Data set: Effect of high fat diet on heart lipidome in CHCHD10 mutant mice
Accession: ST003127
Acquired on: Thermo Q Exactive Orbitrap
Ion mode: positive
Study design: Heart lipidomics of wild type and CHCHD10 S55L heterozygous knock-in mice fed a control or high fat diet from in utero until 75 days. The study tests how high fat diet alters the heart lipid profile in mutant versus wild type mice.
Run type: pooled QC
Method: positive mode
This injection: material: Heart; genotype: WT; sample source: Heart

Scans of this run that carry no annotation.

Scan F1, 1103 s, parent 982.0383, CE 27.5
60.998:638 64.017:624 256.950:809 277.246:870 685.588:999

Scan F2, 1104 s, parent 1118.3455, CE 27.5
108.066:720 108.113:869 144.101:945 162.205:868 171.790:794 518.071:935 766.048:999 782.906:965

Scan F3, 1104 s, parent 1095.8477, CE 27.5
54.952:626 91.973:670 178.161:808 303.364:853 307.934:923 318.985:762 441.132:876 787.293:999 1051.293:899

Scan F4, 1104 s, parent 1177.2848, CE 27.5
86.096:129 146.982:171 184.073:999 185.076:59 310.171:26 367.942:25 392.208:30 518.439:30 599.496:38 649.511:35

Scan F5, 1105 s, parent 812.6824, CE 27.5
60.081:12 86.096:42 125.000:16 184.073:999 185.077:222 186.077:89

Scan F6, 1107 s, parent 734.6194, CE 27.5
86.096:34 184.073:999

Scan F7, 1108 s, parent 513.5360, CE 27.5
242.247:16 259.312:121 271.312:999 289.322:150

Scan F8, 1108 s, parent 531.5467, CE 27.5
60.045:12 105.000:16 242.247:18 259.312:114 270.305:13 271.312:999 289.322:138 495.523:11 513.538:13

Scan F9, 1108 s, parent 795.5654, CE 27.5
57.070:15 67.054:13 71.086:16 81.070:15 86.096:40 95.085:17 184.073:999 185.077:101 653.540:15 654.544:52

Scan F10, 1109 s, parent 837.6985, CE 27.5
60.081:10 86.096:40 125.000:15 184.073:999 185.077:122

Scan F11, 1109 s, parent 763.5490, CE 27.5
60.081:13 86.096:45 87.100:11 125.000:15 184.073:999 185.077:344 186.077:224 187.081:22 385.273:15 386.277:15

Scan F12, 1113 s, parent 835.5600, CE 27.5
60.081:11 86.096:40 125.000:12 184.073:999 185.077:67

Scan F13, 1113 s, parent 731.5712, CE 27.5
86.096:34 104.107:11 124.999:12 184.073:999

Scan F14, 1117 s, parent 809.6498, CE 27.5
60.081:10 86.096:45 124.999:14 184.073:999

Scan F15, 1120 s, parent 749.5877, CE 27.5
67.054:45 81.070:48 91.054:34 93.070:47 95.085:46 184.073:999 185.077:142 364.260:44 385.273:69 386.276:89

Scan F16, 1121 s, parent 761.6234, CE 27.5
86.096:35 125.000:13 184.073:999 185.077:137

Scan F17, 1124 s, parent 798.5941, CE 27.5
86.096:60 104.107:10 125.000:13 146.981:32 184.073:999 185.077:71 186.078:37 625.513:11

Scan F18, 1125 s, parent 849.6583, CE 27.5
86.096:42 125.000:18 184.073:999 185.077:118

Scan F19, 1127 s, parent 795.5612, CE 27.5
57.070:21 71.086:21 81.070:24 86.096:42 95.085:31 184.073:999 185.077:101 606.553:33 653.540:24 654.544:82

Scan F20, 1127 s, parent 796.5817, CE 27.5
72.081:33 86.096:42 95.085:26 170.057:36 184.073:999 185.077:101 186.078:30 341.304:42 627.533:25 655.548:20

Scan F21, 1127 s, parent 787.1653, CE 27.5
86.096:40 124.999:12 184.073:999 185.077:49

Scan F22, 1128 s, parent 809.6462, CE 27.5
86.096:44 125.000:11 146.981:29 184.073:999 626.519:12

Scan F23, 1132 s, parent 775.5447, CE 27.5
67.054:25 81.070:27 86.096:29 93.070:24 95.085:27 119.085:19 184.073:999 185.077:111 387.288:91 390.276:37

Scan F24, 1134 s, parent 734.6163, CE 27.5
86.096:33 125.000:11 184.073:999 185.076:21

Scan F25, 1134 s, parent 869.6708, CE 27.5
57.070:19 60.081:35 81.070:20 95.085:27 102.128:999 119.086:17 184.073:43 203.179:20 341.304:157 627.533:172

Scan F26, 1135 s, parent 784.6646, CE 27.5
86.096:33 125.000:11 184.073:999 185.077:35 252.268:37 264.268:371 282.278:42 604.599:11

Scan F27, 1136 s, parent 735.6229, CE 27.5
86.096:36 125.000:14 184.073:999 185.077:158 186.077:16

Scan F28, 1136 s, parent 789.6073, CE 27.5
86.096:44 120.966:44 164.008:68 184.073:999 185.076:311 186.077:210 187.081:25 341.304:17 605.549:39 649.515:76

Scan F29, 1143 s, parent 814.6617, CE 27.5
60.081:13 86.096:42 125.000:15 184.073:999 185.076:236 186.077:81

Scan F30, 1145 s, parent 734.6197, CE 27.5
86.096:29 125.000:10 184.073:999 185.076:30
